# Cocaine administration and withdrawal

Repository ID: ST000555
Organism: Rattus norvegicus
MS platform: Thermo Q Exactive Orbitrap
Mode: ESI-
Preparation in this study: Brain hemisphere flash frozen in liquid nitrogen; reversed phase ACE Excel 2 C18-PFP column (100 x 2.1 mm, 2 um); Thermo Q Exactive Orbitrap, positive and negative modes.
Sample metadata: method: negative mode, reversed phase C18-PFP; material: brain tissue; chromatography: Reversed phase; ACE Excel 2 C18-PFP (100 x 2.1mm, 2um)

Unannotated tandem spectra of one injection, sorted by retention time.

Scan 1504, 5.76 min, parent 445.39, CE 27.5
191.06	99
295.22	47
313.25	999
314.24	224
415.37	345
416.34	100
427.35	131
428.38	42

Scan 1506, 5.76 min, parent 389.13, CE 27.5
297.17	999
315.21	835

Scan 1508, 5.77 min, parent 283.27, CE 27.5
83.00	124
108.99	89
135.04	161
137.19	44
155.12	48
158.98	86
161.00	61
163.06	70
173.35	71
174.04	612
185.04	65
187.05	191
189.02	134
199.08	281
200.08	58
203.20	41
214.20	45
255.29	61
263.17	98
265.15	999
266.26	130

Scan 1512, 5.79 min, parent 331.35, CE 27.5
313.34	999
314.28	152

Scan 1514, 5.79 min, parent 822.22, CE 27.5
673.48	260
674.43	108
699.55	999
700.42	545
701.39	58
743.39	149
744.39	66
758.54	462
759.61	203

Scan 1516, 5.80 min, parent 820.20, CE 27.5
419.16	45
673.46	278
699.52	999
700.45	153
743.46	187
758.46	509

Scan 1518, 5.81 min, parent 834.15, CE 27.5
699.57	270
700.63	999
701.72	425
702.73	124
741.59	172
742.65	990
743.67	428
744.69	122

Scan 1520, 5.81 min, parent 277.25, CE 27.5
179.11	49
233.17	999
234.33	56
259.17	286
260.19	41

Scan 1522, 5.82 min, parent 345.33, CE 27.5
313.40	999
314.38	143

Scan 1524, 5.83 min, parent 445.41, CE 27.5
191.03	97
295.24	49
313.30	999
314.27	213
415.30	334
416.43	104
427.45	126
428.43	45

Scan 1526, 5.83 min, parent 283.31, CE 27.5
109.19	31
135.06	113
149.19	35
150.04	33
158.98	40
161.02	57
162.87	42
171.09	39
173.20	59
174.18	214
174.91	54
180.99	34
187.18	149
189.09	155
199.05	135
199.94	44
214.37	42
215.13	35
221.16	33
225.81	33
227.18	51
239.15	88
251.10	50
253.09	69
255.20	33
264.31	97
265.28	782
266.33	191
267.47	32
281.60	39
283.33	999

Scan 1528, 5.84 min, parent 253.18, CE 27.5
209.23	49
234.07	14
235.12	320
236.18	34
253.14	999

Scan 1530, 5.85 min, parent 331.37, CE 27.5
313.30	999
314.40	160

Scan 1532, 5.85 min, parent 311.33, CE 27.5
176.06	55
183.04	324
241.38	49
278.32	73
293.31	999
294.32	245
311.49	479

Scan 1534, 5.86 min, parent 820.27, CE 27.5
673.45	221
699.44	999
700.40	118
743.31	164
758.46	472

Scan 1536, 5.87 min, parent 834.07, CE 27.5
699.53	297
700.60	999
701.66	409
702.73	128
741.90	252
742.63	927
743.64	379
744.71	142
816.64	49

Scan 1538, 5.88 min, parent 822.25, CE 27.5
419.27	48
673.50	271
674.51	106
699.48	999
700.49	526
701.46	62
743.56	126
744.52	96
758.52	464
759.49	210

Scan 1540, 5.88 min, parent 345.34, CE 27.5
313.30	999
314.33	137

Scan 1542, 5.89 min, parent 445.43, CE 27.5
191.05	97
295.26	43
313.25	999
314.31	204
331.24	41
415.41	323
416.35	116
427.37	133
428.37	43

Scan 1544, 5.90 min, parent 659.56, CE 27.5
254.26	66
279.30	54
281.19	142
285.12	48
303.36	57
311.40	70
365.28	771
366.36	122
598.54	215
599.53	123
616.56	278
617.61	50
627.54	999
628.71	591
640.51	126
641.54	468
642.64	336

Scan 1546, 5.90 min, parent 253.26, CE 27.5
96.99	22
119.06	14
136.96	22
195.66	36
209.11	24
220.06	17
221.21	28
224.13	22
235.25	348
236.25	70
253.23	999

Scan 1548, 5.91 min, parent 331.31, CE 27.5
313.33	999
314.25	247
331.32	49

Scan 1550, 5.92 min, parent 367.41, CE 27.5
254.12	49
310.24	999
311.25	195
325.24	143
326.20	40
349.41	231
350.58	76
351.31	182
352.51	44
353.33	218
367.57	40

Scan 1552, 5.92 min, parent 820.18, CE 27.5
419.19	43
672.95	46
673.59	206
699.49	999
700.40	156
743.35	141
758.49	525

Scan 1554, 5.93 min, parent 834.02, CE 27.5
699.59	225
700.64	999
701.68	409
702.62	110
741.85	267
742.64	951
743.66	426
744.79	117
770.53	48

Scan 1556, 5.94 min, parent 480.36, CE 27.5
408.54	147
409.31	999
423.51	113
424.29	645
425.35	90
437.35	46

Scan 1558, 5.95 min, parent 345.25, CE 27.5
313.30	999
314.28	194
331.27	49

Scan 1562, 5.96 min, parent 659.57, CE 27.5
281.26	46
282.10	58
286.33	65
311.24	86
319.45	42
347.34	90
365.28	999
366.39	145
598.61	433
599.65	70
615.48	63
616.53	240
617.43	89
627.59	618
628.62	247
641.49	287
642.80	67

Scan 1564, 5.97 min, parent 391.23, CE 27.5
299.16	999
317.19	429

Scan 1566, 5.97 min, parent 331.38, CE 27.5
313.30	999
314.34	159

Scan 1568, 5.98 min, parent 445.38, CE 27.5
191.06	95
295.27	49
313.26	999
314.36	194
415.38	315
416.31	107
427.32	125
428.42	45

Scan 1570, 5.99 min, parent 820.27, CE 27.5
673.56	248
699.49	999
700.45	150
743.45	186
758.50	609

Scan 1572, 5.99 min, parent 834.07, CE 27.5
699.58	236
700.59	999
701.66	399
702.66	119
741.89	234
742.64	874
743.66	344
744.66	94
770.49	45

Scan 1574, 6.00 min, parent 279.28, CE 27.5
259.26	59
261.23	999
262.24	166
279.25	42

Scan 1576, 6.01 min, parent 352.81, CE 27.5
150.79	73
229.13	55
239.07	43
253.01	41
265.18	69
278.17	59
279.08	108
282.31	79
293.17	51
308.14	106
309.58	198
310.26	195
320.35	298
321.31	79
322.22	61
323.46	139
324.27	330
325.28	266
334.88	186
336.22	999
337.22	740
338.34	186
339.33	55
341.54	72
347.09	138
349.08	41

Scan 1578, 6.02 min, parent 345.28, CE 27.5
313.27	999
314.24	214
331.24	53

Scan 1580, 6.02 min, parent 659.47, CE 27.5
281.22	68
282.45	52
303.44	49
311.31	130
365.18	999
366.12	182
393.25	106
422.50	45
598.53	300
599.16	215
615.04	49
616.50	223
617.53	53
627.62	896
628.64	395
641.71	389
642.86	243

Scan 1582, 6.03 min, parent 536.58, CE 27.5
181.22	48
207.11	195
293.30	136
294.42	51
308.40	69
310.40	466
311.31	540
312.47	83
336.30	977
337.40	221
352.34	212
353.36	52
488.56	151
489.53	65
504.49	355
505.73	192
506.56	999
507.53	362
518.52	57

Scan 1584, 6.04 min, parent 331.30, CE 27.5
313.31	999
314.26	228
331.29	45

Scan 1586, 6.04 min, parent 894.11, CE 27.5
557.86	59
730.74	90
743.71	64
747.22	235
771.62	174
773.35	328
774.29	123
815.80	71
816.75	61
817.60	49
818.51	63
830.65	149
832.41	999
848.73	50
871.26	82
